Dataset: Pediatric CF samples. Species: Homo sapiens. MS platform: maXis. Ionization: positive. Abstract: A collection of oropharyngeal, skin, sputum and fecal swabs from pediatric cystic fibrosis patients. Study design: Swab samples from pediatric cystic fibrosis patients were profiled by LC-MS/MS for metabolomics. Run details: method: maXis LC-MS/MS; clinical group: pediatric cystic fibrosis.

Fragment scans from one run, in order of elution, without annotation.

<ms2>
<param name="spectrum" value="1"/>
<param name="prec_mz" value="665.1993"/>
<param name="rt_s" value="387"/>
<mass_to_charge>149.0586 334.0948 337.1023 338.1064 339.1089 351.0828 353.0777 354.0809 371.2097 373.2216</mass_to_charge>
<int>33 20 1000 108 21 42 191 33 21 22</int>
</ms2>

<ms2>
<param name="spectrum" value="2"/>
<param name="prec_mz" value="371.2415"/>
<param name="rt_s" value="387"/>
<mass_to_charge>97.0980 105.0330 125.0981 146.0160 149.0602 153.0171 160.9959 175.0771 181.1514 189.0372 227.0566 227.9448 245.0733 246.0712 263.0816 265.1370 356.2120 357.1827</mass_to_charge>
<int>32 508 51 38 1000 34 35 36 31 40 91 32 101 55 44 37 139 33</int>
</ms2>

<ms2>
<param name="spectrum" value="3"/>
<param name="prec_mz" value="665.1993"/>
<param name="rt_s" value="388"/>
<mass_to_charge>149.0579 334.0948 335.1036 337.1038 338.1071 339.1171 349.1939 351.0832 351.1190 353.0792 354.0801 355.0911 355.2179 369.1824 373.2267 389.2145 391.2395 424.1171</mass_to_charge>
<int>106 31 38 1000 201 42 68 56 90 325 33 32 31 33 59 30 75 30</int>
</ms2>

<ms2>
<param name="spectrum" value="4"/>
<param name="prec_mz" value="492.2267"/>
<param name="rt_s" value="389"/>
<mass_to_charge>105.0351 149.0586 267.0614 273.0771 326.1589 334.0944 334.1647 335.0958 335.1740 336.0909 371.0790 373.2257 389.0875 475.1067 476.1019</mass_to_charge>
<int>76 181 20 46 51 1000 34 101 34 40 34 35 34 155 39</int>
</ms2>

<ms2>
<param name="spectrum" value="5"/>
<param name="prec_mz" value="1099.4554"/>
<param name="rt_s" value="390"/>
<mass_to_charge>101.0609 259.1538 282.2212 337.1020 443.2074 445.2374 468.2119 540.2733 563.3510 686.3218 729.4430 751.4258 752.1608 783.1962 785.4773 846.6891 909.6284 1099.4624</mass_to_charge>
<int>83 81 78 116 87 94 101 92 88 74 95 116 80 80 96 81 80 1000</int>
</ms2>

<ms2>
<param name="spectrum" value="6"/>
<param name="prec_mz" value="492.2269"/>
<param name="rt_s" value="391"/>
<mass_to_charge>105.0326 143.0852 149.0609 159.0838 173.0944 207.0616 219.0948 227.1635 248.2252 299.1193 304.1577 334.0959 355.2059 361.1842 371.0811 393.2526 473.3257 475.0992</mass_to_charge>
<int>186 91 348 94 125 85 99 97 86 93 83 1000 91 98 163 87 99 151</int>
</ms2>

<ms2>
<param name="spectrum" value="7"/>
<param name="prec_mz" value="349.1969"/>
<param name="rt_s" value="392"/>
<mass_to_charge>105.0337 106.0348 121.0300 122.0329 134.1098 149.0589 150.0617 159.0784 160.0421 165.0556 222.1378 228.0615 232.1012 267.0535 276.0014 285.0611 288.2289 349.1994</mass_to_charge>
<int>944 78 1000 223 79 746 157 84 83 804 94 74 84 69 75 74 69 94</int>
</ms2>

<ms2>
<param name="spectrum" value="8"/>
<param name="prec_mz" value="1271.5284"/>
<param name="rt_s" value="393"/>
<mass_to_charge>191.0852 337.1020 386.8860 398.1330 512.2872 574.9839 590.3179 633.1966 649.3279 686.3902 758.9680 837.7404 877.7662 889.4192 956.9296 1070.5482 1267.5681 1271.5259</mass_to_charge>
<int>61 172 64 61 55 59 76 64 55 63 55 55 55 62 56 62 68 1000</int>
</ms2>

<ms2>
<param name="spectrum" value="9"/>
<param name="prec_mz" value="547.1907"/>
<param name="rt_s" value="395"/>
<mass_to_charge>119.0516 133.0864 149.0966 189.0887 203.1013 233.0783 234.0783 237.1039 261.2185 263.0760 317.2038 337.1035 338.1049 347.1772 424.1318 469.1585 545.1747 545.3113</mass_to_charge>
<int>34 48 37 42 33 113 38 35 36 33 49 1000 145 33 33 34 65 51</int>
</ms2>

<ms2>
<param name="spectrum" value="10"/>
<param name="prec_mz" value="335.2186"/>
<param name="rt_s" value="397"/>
<mass_to_charge>105.0342 106.0377 128.9583 129.0092 133.1018 138.9696 149.0587 150.0638 150.9495 151.0658 153.0895 160.1203 211.0150 213.1183 217.0378 231.0549 249.0634 296.3052</mass_to_charge>
<int>570 242 51 55 61 76 1000 459 52 109 59 54 64 64 52 55 144 66</int>
</ms2>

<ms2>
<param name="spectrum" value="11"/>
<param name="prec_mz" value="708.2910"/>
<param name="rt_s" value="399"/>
<mass_to_charge>111.0456 163.0780 177.1189 231.0622 245.0782 324.9081 337.1046 338.1110 357.1472 365.1345 365.2038 366.1419 391.2418 397.1288 433.2307 433.6994 581.3674 604.3459</mass_to_charge>
<int>26 38 25 35 107 24 161 26 27 1000 25 254 39 63 25 22 24 28</int>
</ms2>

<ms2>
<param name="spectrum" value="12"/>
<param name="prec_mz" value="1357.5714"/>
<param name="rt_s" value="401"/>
<mass_to_charge>121.0936 183.0968 253.1532 337.1073 461.2730 589.2950 717.9028 797.3927 856.4257 915.9695 930.8616 977.2578 1030.3660 1042.3497 1139.5585 1353.6100 1354.6123 1357.5632</mass_to_charge>
<int>59 56 63 127 46 46 54 46 131 57 53 45 47 53 51 55 59 1000</int>
</ms2>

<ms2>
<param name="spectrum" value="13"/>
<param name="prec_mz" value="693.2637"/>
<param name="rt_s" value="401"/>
<mass_to_charge>133.0834 147.0832 173.0955 337.1067 351.1174 351.2839 352.1245 353.1292 365.1345 365.2735 366.1353 379.1145 379.2429 381.1061 397.1558 657.0273 691.2731 691.3900</mass_to_charge>
<int>26 25 26 36 607 28 196 40 1000 27 114 52 38 38 26 32 54 28</int>
</ms2>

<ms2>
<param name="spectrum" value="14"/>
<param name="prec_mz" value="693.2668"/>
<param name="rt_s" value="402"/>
<mass_to_charge>337.1052 351.1183 352.1207 365.1356 366.1389 367.0963 367.1442 420.2881</mass_to_charge>
<int>41 537 86 1000 109 21 26 20</int>
</ms2>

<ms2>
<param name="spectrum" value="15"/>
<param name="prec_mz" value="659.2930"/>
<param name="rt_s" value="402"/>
<mass_to_charge>105.0320 149.0609 163.0739 289.1210 337.1034 338.1002 345.1800 346.1837 347.1872 351.1153 365.1386</mass_to_charge>
<int>23 127 23 39 169 24 1000 176 22 35 32</int>
</ms2>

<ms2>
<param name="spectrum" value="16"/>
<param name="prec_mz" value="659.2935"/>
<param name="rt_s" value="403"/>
<mass_to_charge>149.0621 163.0750 175.0980 177.1153 278.1489 289.1179 309.2045 324.2099 331.1919 337.1028 339.1121 345.1781 346.1825 347.1862 351.1190 352.1275 357.1464 365.1313</mass_to_charge>
<int>75 103 85 52 50 104 38 42 39 269 52 1000 155 82 99 44 44 51</int>
</ms2>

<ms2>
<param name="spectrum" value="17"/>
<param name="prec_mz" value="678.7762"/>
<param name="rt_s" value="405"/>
<mass_to_charge>133.0860 146.0926 165.0868 177.1111 247.2074 283.1783 291.2322 335.2560 337.1033 338.1073 365.1340 366.1367 367.1420</mass_to_charge>
<int>60 20 23 65 35 20 50 27 604 107 1000 188 26</int>
</ms2>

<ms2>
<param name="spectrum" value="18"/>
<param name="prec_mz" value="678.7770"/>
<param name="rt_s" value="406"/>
<mass_to_charge>89.0585 133.0851 175.0981 177.1139 221.1382 291.2291 337.1035 338.1083 365.1339 366.1370 367.1411</mass_to_charge>
<int>25 64 23 65 21 36 440 95 1000 169 27</int>
</ms2>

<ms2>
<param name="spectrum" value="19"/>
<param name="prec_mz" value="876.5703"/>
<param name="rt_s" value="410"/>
<mass_to_charge>89.0583 131.0695 133.0841 165.0891 177.1136 178.1237 188.1003 210.1205 221.1370 265.1629 273.2226 291.2281 353.2231 441.2681 868.0584 868.5681 869.0505 876.5693</mass_to_charge>
<int>188 68 372 85 220 76 77 74 98 104 89 168 113 83 202 170 91 1000</int>
</ms2>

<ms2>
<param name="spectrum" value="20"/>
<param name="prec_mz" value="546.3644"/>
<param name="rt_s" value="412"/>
<mass_to_charge>89.0600 121.0642 133.0852 144.0744 147.0789 165.0910 166.0902 175.0941 177.1109 209.1156 221.1372 247.2043 283.1736 291.2302 337.1012 407.2053 451.2295 495.2541</mass_to_charge>
<int>296 233 1000 114 122 199 118 168 583 114 189 488 148 497 128 203 234 182</int>
</ms2>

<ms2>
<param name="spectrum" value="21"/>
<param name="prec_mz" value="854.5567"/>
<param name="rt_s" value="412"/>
<mass_to_charge>133.0862 175.0987 177.1129 219.1226 221.1355 265.1625 273.2143 291.2299 292.2369 309.1940 335.2521 352.7524 365.1307 511.3787 846.0439 848.5092 852.5803 854.5601</mass_to_charge>
<int>377 108 322 199 111 124 103 290 100 110 102 122 161 115 119 102 122 1000</int>
</ms2>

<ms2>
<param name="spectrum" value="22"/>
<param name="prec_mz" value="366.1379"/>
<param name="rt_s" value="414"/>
<mass_to_charge>105.0329 145.0183 163.0780 163.1431 181.1028 197.0138 237.0458 242.1452 244.9488 253.0442 275.1136 295.1444 309.1783 314.8911 327.1862 343.1686 351.1799 366.1365</mass_to_charge>
<int>185 203 145 189 203 218 278 214 183 232 158 156 176 167 180 174 149 1000</int>
</ms2>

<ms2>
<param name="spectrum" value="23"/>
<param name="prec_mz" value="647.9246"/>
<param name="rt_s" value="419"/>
<mass_to_charge>121.0669 131.0689 133.0860 134.0893 175.0990 177.1112 209.1167 219.1237 221.1395 247.2053 291.2320 292.2321 317.2441 335.2555 337.1024 338.1074 614.3647 644.4929</mass_to_charge>
<int>48 37 268 42 46 182 36 36 58 120 193 49 33 45 1000 71 61 35</int>
</ms2>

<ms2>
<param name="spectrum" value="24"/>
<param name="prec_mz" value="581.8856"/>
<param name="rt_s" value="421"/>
<mass_to_charge>121.0643 131.0683 133.0852 165.0898 175.0958 177.1125 199.1222 209.1100 222.1407 247.2005 248.2156 283.1657 291.2291 292.2333 407.2023 451.2252 495.2538 548.3181</mass_to_charge>
<int>278 111 1000 439 178 707 122 181 148 299 112 108 521 121 151 175 128 190</int>
</ms2>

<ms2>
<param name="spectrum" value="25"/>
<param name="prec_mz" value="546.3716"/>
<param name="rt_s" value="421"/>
<mass_to_charge>121.0656 133.0850 147.0804 149.0612 163.0746 165.0909 175.0932 177.1109 209.1162 221.1370 247.2045 273.2248 283.1686 291.2313 337.1083 351.1458 407.2003 451.2228</mass_to_charge>
<int>301 1000 264 260 865 424 177 903 171 540 699 192 196 893 301 213 178 225</int>
</ms2>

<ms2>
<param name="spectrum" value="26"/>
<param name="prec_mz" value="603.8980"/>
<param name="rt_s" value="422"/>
<mass_to_charge>121.0673 133.0852 147.0789 165.0906 177.1104 221.1366 247.2034 261.1105 262.1101 273.2235 291.2313 365.1334 366.1354 570.3295 570.8345 583.4368 600.4694 601.4889</mass_to_charge>
<int>51 436 71 107 144 52 129 311 69 49 191 1000 220 102 49 49 63 59</int>
</ms2>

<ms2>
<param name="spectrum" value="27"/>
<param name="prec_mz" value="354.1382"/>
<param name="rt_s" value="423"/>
<mass_to_charge>105.0332 105.0601 106.0365 163.0743 181.0352 199.0451 201.0402 233.0762 239.0773 240.0797 264.0991 285.0596 303.0716 307.0813 325.0940 337.2014 343.1024 344.1054</mass_to_charge>
<int>1000 42 116 625 61 75 37 34 78 63 38 39 118 31 41 40 125 53</int>
</ms2>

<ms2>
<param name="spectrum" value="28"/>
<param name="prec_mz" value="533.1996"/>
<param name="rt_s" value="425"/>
<mass_to_charge>105.0334 163.0753 164.0782 240.0890 301.1076 302.1099 362.1260 363.1291 381.0973 399.1086 400.1144 503.1355 504.1404 521.1481 522.1488</mass_to_charge>
<int>156 377 28 39 262 32 1000 117 47 109 25 400 121 185 58</int>
</ms2>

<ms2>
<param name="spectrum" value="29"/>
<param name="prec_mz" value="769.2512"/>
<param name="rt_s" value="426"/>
<mass_to_charge>133.0861 163.0749 165.0916 221.1356 305.0749 323.0754 365.1339 366.1380 367.1434 381.0960 399.1085 400.1116 427.1042 428.1074 429.1249 445.1173 446.1190 767.5056</mass_to_charge>
<int>72 53 29 29 35 31 229 76 28 32 86 33 1000 252 53 444 115 43</int>
</ms2>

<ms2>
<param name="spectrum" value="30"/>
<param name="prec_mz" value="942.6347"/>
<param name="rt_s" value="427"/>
<mass_to_charge>89.0611 133.0856 163.0790 175.0930 177.1127 248.2094 253.1424 263.1490 273.2229 291.2269 292.2273 335.2469 365.1335 366.1424 599.0129 925.5894 926.6146 942.6296</mass_to_charge>
<int>85 332 82 158 151 88 71 108 84 243 106 103 482 222 98 138 117 1000</int>
</ms2>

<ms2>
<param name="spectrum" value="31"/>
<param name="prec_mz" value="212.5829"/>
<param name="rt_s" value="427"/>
<mass_to_charge>77.0370 105.0327 106.0351 128.9629 137.0576 146.0896 149.0593 153.0435 163.0218 163.0606 164.0244 181.0298 184.0361 197.0129 199.0440 200.0473 201.0429 204.0577</mass_to_charge>
<int>61 838 74 52 64 66 167 61 121 55 93 291 53 71 1000 356 102 55</int>
</ms2>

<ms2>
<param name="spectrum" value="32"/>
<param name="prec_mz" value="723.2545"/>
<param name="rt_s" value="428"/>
<mass_to_charge>163.0721 184.0746 219.1264 337.2123 365.1338 366.1353 381.1079 382.1139 383.1078 427.1048</mass_to_charge>
<int>32 26 22 26 52 42 1000 171 109 24</int>
</ms2>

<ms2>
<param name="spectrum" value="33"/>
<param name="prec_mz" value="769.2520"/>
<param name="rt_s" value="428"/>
<mass_to_charge>163.0769 177.1068 291.2328 305.0669 323.0771 365.1322 366.1411 381.0977 399.1115 400.1169 417.1141 424.2526 427.1040 428.1076 429.1069 445.1176 446.1211 767.4907</mass_to_charge>
<int>40 25 78 42 39 274 67 37 127 47 25 24 1000 185 65 402 64 26</int>
</ms2>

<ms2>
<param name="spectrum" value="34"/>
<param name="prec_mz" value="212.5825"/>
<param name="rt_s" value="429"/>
<mass_to_charge>95.0481 101.0230 103.0230 105.0336 106.0377 119.0309 120.0355 150.0636 163.0254 171.0306 172.1141 178.9980 181.0330 182.0399 197.0106 199.0453 200.0468 201.0428</mass_to_charge>
<int>66 91 69 785 121 146 72 106 72 87 110 79 262 165 97 1000 339 140</int>
</ms2>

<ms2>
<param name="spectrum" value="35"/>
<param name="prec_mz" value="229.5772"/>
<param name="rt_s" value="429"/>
<mass_to_charge>99.0052 105.0338 117.0006 124.0819 147.9790 149.0564 160.9919 169.0380 178.9987 180.0019 184.0054 187.1009 190.1131 197.0104 197.0512 202.0179 215.0222 216.0140</mass_to_charge>
<int>26 526 34 27 29 68 136 26 113 33 28 26 26 292 26 85 1000 45</int>
</ms2>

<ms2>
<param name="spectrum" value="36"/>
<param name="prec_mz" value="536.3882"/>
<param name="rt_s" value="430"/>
<mass_to_charge>85.1028 89.0599 133.0848 149.0903 163.0758 177.1131 178.1101 221.1396 261.0775 301.1040 362.1259 363.1327 399.1077 503.1325 504.1383 521.1479 522.1538 533.3389</mass_to_charge>
<int>131 232 431 119 537 175 112 136 115 208 1000 414 332 902 270 292 137 200</int>
</ms2>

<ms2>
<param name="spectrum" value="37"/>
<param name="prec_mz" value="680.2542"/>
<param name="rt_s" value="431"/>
<mass_to_charge>337.1033 338.1075 341.2663 365.1348 366.1386 367.1414</mass_to_charge>
<int>344 67 21 1000 263 34</int>
</ms2>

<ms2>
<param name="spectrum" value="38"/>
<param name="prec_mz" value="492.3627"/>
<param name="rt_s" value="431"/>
<mass_to_charge>133.0854 163.0742 165.0942 175.0998 177.1113 188.1051 197.0983 221.1351 243.1478 283.1690 319.1887 322.2202 333.1845 348.1114 365.1284 481.2792 489.2755 489.3196</mass_to_charge>
<int>1000 177 117 167 587 178 112 241 97 103 109 104 153 103 126 159 96 196</int>
</ms2>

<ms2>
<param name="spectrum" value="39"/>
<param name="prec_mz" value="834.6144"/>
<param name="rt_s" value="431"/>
<mass_to_charge>89.0607 101.0626 133.0851 161.1163 177.1132 179.1297 181.1920 219.1190 221.1372 222.1389 271.2643 315.2858 365.1338 366.1422 397.2416 635.3813 817.5967 834.6187</mass_to_charge>
<int>173 107 891 103 481 147 115 100 145 109 192 135 286 109 100 98 193 1000</int>
</ms2>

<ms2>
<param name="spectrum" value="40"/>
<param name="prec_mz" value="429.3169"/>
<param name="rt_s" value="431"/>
<mass_to_charge>105.0342 125.0629 136.1199 155.1267 156.0405 157.1003 158.1522 163.0775 196.0829 237.0831 311.2387 337.1718 337.2000 366.1292 369.2314 386.2671 427.2999 429.3162</mass_to_charge>
<int>18 14 14 15 16 16 14 17 14 15 21 16 17 16 19 15 16 1000</int>
</ms2>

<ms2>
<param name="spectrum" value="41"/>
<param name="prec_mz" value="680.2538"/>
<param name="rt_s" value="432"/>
<mass_to_charge>337.1027 338.1074 341.2670 365.1340 366.1377 367.1424</mass_to_charge>
<int>341 63 26 1000 239 28</int>
</ms2>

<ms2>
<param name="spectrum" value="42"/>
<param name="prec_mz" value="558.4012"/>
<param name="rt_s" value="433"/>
<mass_to_charge>89.0600 133.0869 134.0920 163.0746 177.1116 221.1420 239.1474 283.1842 307.2613 321.2748 371.2312 405.3730 419.3870 463.3808 539.4089 540.4195 543.4783 556.4381</mass_to_charge>
<int>283 937 162 209 1000 212 200 147 151 160 176 139 235 286 397 164 387 448</int>
</ms2>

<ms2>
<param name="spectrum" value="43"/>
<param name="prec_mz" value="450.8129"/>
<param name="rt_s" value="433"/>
<mass_to_charge>80.0526 90.0550 133.0866 135.0835 177.1133 199.0902 213.1665 219.1208 227.1494 241.2194 283.1669 302.0796 337.2059 355.2095 371.3344 428.2691 433.1855 449.3088</mass_to_charge>
<int>159 160 1000 162 604 156 189 196 192 231 320 211 480 277 205 244 226 174</int>
</ms2>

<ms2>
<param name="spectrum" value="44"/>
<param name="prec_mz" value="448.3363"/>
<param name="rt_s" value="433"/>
<mass_to_charge>87.0447 89.0603 99.0462 105.0696 127.1459 133.0843 175.0915 177.1103 178.1114 196.0862 233.0344 239.1585 283.1736 308.6808 311.2637 337.2021 347.1850 423.2362</mass_to_charge>
<int>246 162 139 126 134 1000 134 618 134 170 119 129 149 117 114 199 120 127</int>
</ms2>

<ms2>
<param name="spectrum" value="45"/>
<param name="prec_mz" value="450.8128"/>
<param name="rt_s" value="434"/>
<mass_to_charge>89.0582 105.0327 122.0700 133.0843 144.0727 149.0558 177.1115 221.1387 239.0992 241.2150 258.0667 265.1621 283.0986 290.1654 333.1912 337.2074 355.2106 449.2808</mass_to_charge>
<int>436 142 174 1000 171 148 689 205 193 521 146 270 480 145 228 380 205 183</int>
</ms2>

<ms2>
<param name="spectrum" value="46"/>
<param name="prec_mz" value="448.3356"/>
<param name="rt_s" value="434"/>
<mass_to_charge>89.0537 102.0677 133.0860 149.0610 159.1047 173.1178 177.1110 177.1331 178.1151 195.0779 221.1497 239.1068 240.1152 261.1294 283.0970 287.2783 317.2219 350.2006</mass_to_charge>
<int>145 158 1000 409 139 134 612 158 160 232 227 375 270 133 446 152 131 155</int>
</ms2>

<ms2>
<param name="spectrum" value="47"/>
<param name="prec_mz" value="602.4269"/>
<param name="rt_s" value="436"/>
<mass_to_charge>89.0607 133.0862 166.0900 175.0965 177.1103 221.1379 261.1069 301.1392 327.1945 337.1039 365.1348 366.1399 385.3463 386.3521 415.2452 583.4438 584.4244 600.4659</mass_to_charge>
<int>84 367 47 58 221 121 100 176 47 110 1000 195 92 59 55 83 44 119</int>
</ms2>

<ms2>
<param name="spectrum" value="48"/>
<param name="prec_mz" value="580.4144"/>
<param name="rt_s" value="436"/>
<mass_to_charge>89.0602 111.1174 117.0926 133.0845 177.1110 183.2083 221.1362 239.1481 241.2189 283.1740 301.1371 321.2355 333.1838 337.1031 365.1309 577.4356 578.4284 580.4131</mass_to_charge>
<int>389 193 176 1000 719 176 322 165 366 272 311 167 155 321 206 167 167 185</int>
</ms2>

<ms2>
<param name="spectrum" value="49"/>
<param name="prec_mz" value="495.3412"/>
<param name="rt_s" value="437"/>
<mass_to_charge>87.0427 89.0605 117.0859 133.0849 134.0891 141.1641 149.0592 155.1001 166.0904 177.1116 195.1194 219.1196 241.2161 283.1847 289.1636 309.1847 333.1897 475.3124</mass_to_charge>
<int>103 311 102 1000 135 89 92 93 93 430 88 83 364 99 96 112 115 96</int>
</ms2>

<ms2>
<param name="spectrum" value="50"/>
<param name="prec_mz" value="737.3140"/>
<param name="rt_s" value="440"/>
<mass_to_charge>103.0402 149.0596 249.1369 261.1091 337.1009 337.2046 338.1109 339.1104 367.1397 381.1396 393.1647 421.2484 423.1984 424.2003 734.3695 735.4321 735.4875 737.3183</mass_to_charge>
<int>41 71 38 87 922 96 116 41 51 79 48 51 1000 257 42 49 44 43</int>
</ms2>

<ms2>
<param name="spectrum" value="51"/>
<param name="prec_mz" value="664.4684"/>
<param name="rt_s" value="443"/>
<mass_to_charge>184.0729 319.2297 337.1032 365.1345 366.1382 367.1345 661.4501 664.4658</mass_to_charge>
<int>230 22 22 372 113 20 21 1000</int>
</ms2>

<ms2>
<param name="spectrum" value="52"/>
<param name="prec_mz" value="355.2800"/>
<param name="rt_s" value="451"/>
<mass_to_charge>119.0513 134.9927 145.0978 161.0631 166.0563 178.0873 201.0175 201.0654 239.1112 262.1171 273.1882 277.1396 305.1437 308.0781 319.2082 337.2226 353.1948 355.2792</mass_to_charge>
<int>159 88 92 85 81 86 101 82 98 83 102 95 105 90 110 176 129 1000</int>
</ms2>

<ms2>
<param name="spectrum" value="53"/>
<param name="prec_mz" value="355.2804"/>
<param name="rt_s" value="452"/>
<mass_to_charge>105.0395 137.1287 143.0546 147.1195 158.9931 161.0691 196.1236 217.1019 225.0977 231.0913 241.1351 243.1079 273.1883 319.2146 337.2218 349.1775 353.2031 355.2806</mass_to_charge>
<int>67 96 55 58 68 121 53 68 62 63 56 203 88 168 107 54 87 1000</int>
</ms2>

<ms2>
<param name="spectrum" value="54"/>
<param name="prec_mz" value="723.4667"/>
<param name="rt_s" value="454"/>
<mass_to_charge>134.0887 154.0874 163.0841 182.0479 205.1570 329.1638 337.1037 355.2727 365.1344 366.1405 379.1462 460.2302 495.2924 679.4413 680.4568 685.3730 721.4997 723.4649</mass_to_charge>
<int>29 31 28 26 29 29 103 28 47 27 35 26 29 89 36 30 395 1000</int>
</ms2>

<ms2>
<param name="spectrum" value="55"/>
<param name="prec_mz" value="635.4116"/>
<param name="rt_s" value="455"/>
<mass_to_charge>127.0365 140.0631 228.1553 229.1476 295.1502 311.2630 319.2267 335.2096 337.1041 338.1125 355.2862 365.1328 371.2068 371.2734 591.3792 632.4265 633.4264 635.4093</mass_to_charge>
<int>17 18 22 20 25 38 73 18 278 59 42 38 19 18 18 27 194 1000</int>
</ms2>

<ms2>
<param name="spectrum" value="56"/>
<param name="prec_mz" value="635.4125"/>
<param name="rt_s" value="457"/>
<mass_to_charge>93.0744 128.0784 189.1802 321.2367 323.1501 325.1545 337.1032 338.1047 347.2066 355.2751 365.1358 465.3202 577.3104 591.3750 632.4113 633.4179 633.4508 635.4103</mass_to_charge>
<int>20 28 23 21 22 18 292 60 18 29 85 21 18 27 30 302 337 1000</int>
</ms2>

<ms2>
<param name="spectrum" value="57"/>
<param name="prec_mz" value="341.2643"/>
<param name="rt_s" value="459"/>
<mass_to_charge>95.0880 105.0335 114.0935 145.0206 149.0672 162.9741 163.0737 179.1759 181.0395 182.0632 191.0778 197.0168 227.1048 248.1326 277.1846 283.1729 283.2707 341.2639</mass_to_charge>
<int>98 1000 68 74 74 72 247 54 83 69 74 64 81 77 64 57 67 608</int>
</ms2>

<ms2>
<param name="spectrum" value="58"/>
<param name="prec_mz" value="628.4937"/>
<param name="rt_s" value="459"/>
<mass_to_charge>91.0517 103.0401 133.0852 134.0938 149.0610 177.1060 229.1611 253.1993 265.1605 312.2581 337.1035 338.1060 393.3532 411.3584 412.3619 415.2528 611.4742 628.5031</mass_to_charge>
<int>58 225 274 78 125 94 72 89 70 76 1000 583 59 214 114 115 152 95</int>
</ms2>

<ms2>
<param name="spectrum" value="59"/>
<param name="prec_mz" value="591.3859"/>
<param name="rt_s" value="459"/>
<mass_to_charge>113.1322 121.1026 149.0616 227.1676 233.0746 311.2537 314.2955 337.1114 413.3351 429.3640 547.3558 549.3231 554.2198 557.3348 576.4414 584.1569 589.4219 591.3837</mass_to_charge>
<int>41 47 35 37 39 44 37 68 38 40 68 41 47 35 46 38 928 1000</int>
</ms2>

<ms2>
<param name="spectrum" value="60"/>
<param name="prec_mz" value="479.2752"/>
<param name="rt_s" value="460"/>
<mass_to_charge>89.0613 133.0849 136.9997 147.0191 155.0089 163.0168 177.1122 191.0100 193.0647 200.9931 219.0052 220.0098 237.0157 239.1504 275.0632 283.1756 293.0818 465.3770</mass_to_charge>
<int>139 204 413 58 41 63 78 300 40 134 1000 61 110 44 41 124 56 46</int>
</ms2>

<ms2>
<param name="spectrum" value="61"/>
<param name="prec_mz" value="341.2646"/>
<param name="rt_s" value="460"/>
<mass_to_charge>94.0830 97.0272 105.0334 106.0381 109.1011 146.0971 149.1330 158.9922 160.0586 163.0299 163.0739 185.0014 187.1292 226.0881 284.2319 300.8918 337.0464 341.2638</mass_to_charge>
<int>62 56 1000 79 66 75 65 59 81 64 344 73 60 50 62 49 48 140</int>
</ms2>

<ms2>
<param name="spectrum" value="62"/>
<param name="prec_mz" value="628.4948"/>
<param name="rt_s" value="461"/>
<mass_to_charge>89.0583 127.1504 133.0855 147.1138 175.1028 177.1157 221.1358 311.2533 312.2544 337.1040 338.1069 339.1126 355.2790 411.3747 412.3620 415.2470 611.4767 612.4647</mass_to_charge>
<int>112 53 343 47 47 68 69 248 87 1000 367 83 44 45 58 64 76 53</int>
</ms2>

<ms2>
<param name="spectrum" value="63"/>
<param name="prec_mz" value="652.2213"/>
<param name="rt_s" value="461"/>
<mass_to_charge>337.1038 338.1057 339.1062 365.1358 366.1357 649.4254</mass_to_charge>
<int>1000 220 26 129 35 25</int>
</ms2>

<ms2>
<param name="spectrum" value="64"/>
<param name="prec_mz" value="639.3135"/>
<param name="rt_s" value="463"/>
<mass_to_charge>325.1981 326.2001 327.2013 337.1034 338.1082 636.4147 637.4097</mass_to_charge>
<int>1000 220 21 770 124 49 25</int>
</ms2>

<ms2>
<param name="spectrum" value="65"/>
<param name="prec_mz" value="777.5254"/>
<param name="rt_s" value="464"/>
<mass_to_charge>325.1952 355.2809 356.2842 389.1721 445.2311 446.2345 447.2344</mass_to_charge>
<int>23 882 137 57 1000 253 43</int>
</ms2>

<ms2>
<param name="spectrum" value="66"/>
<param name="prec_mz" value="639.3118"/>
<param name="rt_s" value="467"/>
<mass_to_charge>325.1972 326.2000 327.2041 337.1035 338.1055 339.1084</mass_to_charge>
<int>1000 151 23 783 157 28</int>
</ms2>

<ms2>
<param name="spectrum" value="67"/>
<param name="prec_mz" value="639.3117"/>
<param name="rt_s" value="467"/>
<mass_to_charge>325.1974 326.1992 327.2047 337.1025 338.1064 339.1044</mass_to_charge>
<int>1000 178 26 731 129 21</int>
</ms2>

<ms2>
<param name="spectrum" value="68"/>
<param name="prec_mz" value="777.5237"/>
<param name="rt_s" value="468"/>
<mass_to_charge>355.2807 356.2839 357.2883 389.1690 445.2299 446.2383 447.2391</mass_to_charge>
<int>784 188 27 40 1000 191 27</int>
</ms2>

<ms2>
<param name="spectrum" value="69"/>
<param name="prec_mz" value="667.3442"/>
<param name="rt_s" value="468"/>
<mass_to_charge>325.1967 326.2000 327.1994 355.2815 356.2818 365.1338 366.1414 367.1384 663.4631 664.4711 665.4807</mass_to_charge>
<int>722 100 34 366 111 1000 214 21 97 398 52</int>
</ms2>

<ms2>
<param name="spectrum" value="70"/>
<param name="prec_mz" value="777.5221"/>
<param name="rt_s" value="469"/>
<mass_to_charge>315.0945 337.1002 355.2799 356.2807 357.2873 389.1697 445.2300 446.2357 447.2440 461.2240 462.2349</mass_to_charge>
<int>23 24 954 182 22 65 1000 296 28 32 21</int>
</ms2>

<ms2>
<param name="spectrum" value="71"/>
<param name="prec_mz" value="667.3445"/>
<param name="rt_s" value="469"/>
<mass_to_charge>163.0720 221.0175 243.0961 325.1973 326.2012 337.1047 353.0732 355.2809 356.2841 365.1337 366.1399 367.1538 373.2183 377.2397 601.3985 663.4652 664.4668 665.4686</mass_to_charge>
<int>29 20 22 696 174 89 42 736 58 1000 221 32 21 24 32 234 574 223</int>
</ms2>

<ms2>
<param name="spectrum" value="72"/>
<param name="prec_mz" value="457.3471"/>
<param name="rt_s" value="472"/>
<mass_to_charge>107.0857 135.1188 147.1140 149.1333 151.0780 184.1381 187.0490 199.0777 217.1633 234.1595 275.1161 311.2564 329.0793 373.2266 400.3113 441.3286 455.3297 457.3482</mass_to_charge>
<int>16 15 17 16 17 20 15 15 16 20 24 22 17 24 21 16 29 1000</int>
</ms2>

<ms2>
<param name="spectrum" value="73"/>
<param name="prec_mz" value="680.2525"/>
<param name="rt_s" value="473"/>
<mass_to_charge>337.1034 338.1041 365.1339 366.1375 367.1440 500.4230 677.4758 678.4815</mass_to_charge>
<int>466 109 1000 249 21 34 108 56</int>
</ms2>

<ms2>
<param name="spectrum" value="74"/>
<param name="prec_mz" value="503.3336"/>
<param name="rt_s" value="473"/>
<mass_to_charge>122.1056 149.0551 165.1286 235.0961 299.2253 309.1667 389.2631 441.3168 443.3316 457.3409 464.2885 468.1187 485.3335 485.3673 495.2010 501.2567 501.3720 503.3361</mass_to_charge>
<int>33 36 34 70 32 92 32 51 106 32 39 35 34 40 33 33 1000 364</int>
</ms2>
